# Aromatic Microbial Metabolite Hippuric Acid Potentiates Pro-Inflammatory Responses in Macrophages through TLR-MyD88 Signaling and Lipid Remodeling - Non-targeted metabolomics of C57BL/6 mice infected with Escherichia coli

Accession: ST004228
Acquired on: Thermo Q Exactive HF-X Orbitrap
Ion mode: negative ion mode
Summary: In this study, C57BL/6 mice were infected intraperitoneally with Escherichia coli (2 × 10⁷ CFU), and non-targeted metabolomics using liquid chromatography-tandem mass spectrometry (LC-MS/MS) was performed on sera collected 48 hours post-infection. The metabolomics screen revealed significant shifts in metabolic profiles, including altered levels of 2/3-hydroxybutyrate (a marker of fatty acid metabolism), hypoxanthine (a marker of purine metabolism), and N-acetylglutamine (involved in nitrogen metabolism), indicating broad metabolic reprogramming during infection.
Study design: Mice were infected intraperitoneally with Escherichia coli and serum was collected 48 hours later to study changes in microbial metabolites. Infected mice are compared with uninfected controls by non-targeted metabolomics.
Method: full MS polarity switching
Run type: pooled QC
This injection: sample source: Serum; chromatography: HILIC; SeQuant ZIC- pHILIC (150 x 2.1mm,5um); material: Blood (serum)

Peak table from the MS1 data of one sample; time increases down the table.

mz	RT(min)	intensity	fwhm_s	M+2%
238.926	9.43	5.2e5	16	-
243.028	9.43	4.7e5	14	-
410.895	9.43	4.0e5	9	-
274.003	9.43	3.1e5	10	-
259.013	9.43	2.8e5	12	-
423.091	9.43	2.1e5	17	-
273.038	9.43	2.0e5	8	-
225.099	9.45	1.4e6	9	-
124.007	9.45	1.0e6	5	-
159.028	9.45	2.7e5	9	-
207.999	9.45	2.2e5	6	-
408.923	9.46	1.8e6	10	-
191.020	9.46	1.1e6	16	-
142.051	9.46	1.0e6	10	-
300.049	9.46	6.8e5	8	-
326.937	9.46	4.4e5	10	-
285.987	9.46	3.8e5	8	-
254.034	9.46	3.5e5	9	-
327.138	9.46	3.4e5	10	-
186.017	9.46	3.3e5	8	-
176.056	9.46	3.2e5	8	-
166.029	9.46	3.0e5	9	-
545.567	9.48	3.7e6	9	-
194.906	9.48	3.3e6	12	-
174.957	9.48	2.1e6	12	-
74.025	9.48	1.6e6	10	-
409.174	9.48	1.3e6	11	-
382.101	9.48	1.2e6	7	-
133.027	9.48	1.1e6	5	-
108.042	9.48	9.9e5	8	-
278.001	9.48	7.4e5	6	-
829.847	9.48	5.0e5	9	-
90.986	9.48	3.2e5	9	-
342.997	9.48	3.0e5	12	-
91.041	9.48	2.3e5	8	-
90.987	9.48	2.0e5	9	-
124.007	9.50	2.2e6	7	-
173.009	9.50	1.7e6	3	-
327.338	9.50	2.4e5	6	-
138.020	9.52	3.4e6	18	-
409.676	9.52	2.3e5	10	-
252.989	9.52	2.1e5	9	-
326.961	9.54	1.1e6	8	-
156.030	9.54	5.5e5	9	-
212.963	9.54	5.4e5	9	-
404.939	9.54	2.3e5	8	-
136.044	9.56	3.2e6	7	-
84.009	9.56	2.7e6	14	-
133.027	9.56	2.2e6	5	-
248.984	9.56	1.8e6	8	-
88.040	9.56	1.6e6	9	-
75.009	9.56	8.0e5	32	-
175.025	9.56	6.1e5	3	-
343.020	9.56	5.4e5	7	-
270.932	9.56	4.5e5	8	-
194.013	9.56	4.0e5	9	-
99.045	9.56	3.4e5	12	-
344.972	9.56	2.9e5	9	-
383.912	9.56	2.4e5	7	-
333.059	9.56	2.4e5	8	-
73.029	9.58	2.8e6	7	-
101.061	9.58	2.0e6	4	-
768.332	9.58	1.2e6	9	-
111.009	9.58	6.4e5	10	-
346.102	9.58	4.5e5	8	-
304.044	9.58	4.0e5	7	-
115.004	9.58	3.5e5	15	-
511.885	9.58	3.2e5	9	-
334.947	9.58	2.6e5	8	-
368.084	9.58	2.6e5	9	-
383.662	9.58	2.3e5	9	-
233.078	9.58	2.1e5	11	-
89.024	9.60	1.1e6	10	-
205.960	9.60	4.3e5	12	-
446.118	9.60	4.0e5	6	-
256.071	9.60	3.1e5	11	-
256.094	9.60	2.9e5	8	-
99.009	9.61	1.6e6	4	-
203.067	9.61	1.5e6	8	-
143.916	9.61	6.1e5	6	-
232.925	9.61	5.3e5	4	-
96.970	9.63	2.2e6	4	-
349.184	9.63	7.5e5	8	-
296.087	9.63	5.8e5	8	-
185.057	9.63	4.8e5	9	-
92.048	9.63	3.0e5	12	-
363.046	9.63	2.8e5	9	-
73.030	9.65	3.8e6	8	-
175.025	9.65	2.9e6	4	-
174.957	9.65	2.3e6	6	-
371.166	9.65	5.8e5	8	-
156.946	9.65	5.7e5	69	-
303.131	9.65	4.6e5	8	-
305.996	9.65	3.0e5	16	-
329.108	9.65	2.2e5	9	-
84.009	9.67	2.7e6	17	-
229.012	9.67	2.2e6	8	-
101.061	9.67	2.0e6	9	-
196.070	9.67	7.1e5	10	-
181.051	9.67	2.5e5	9	-
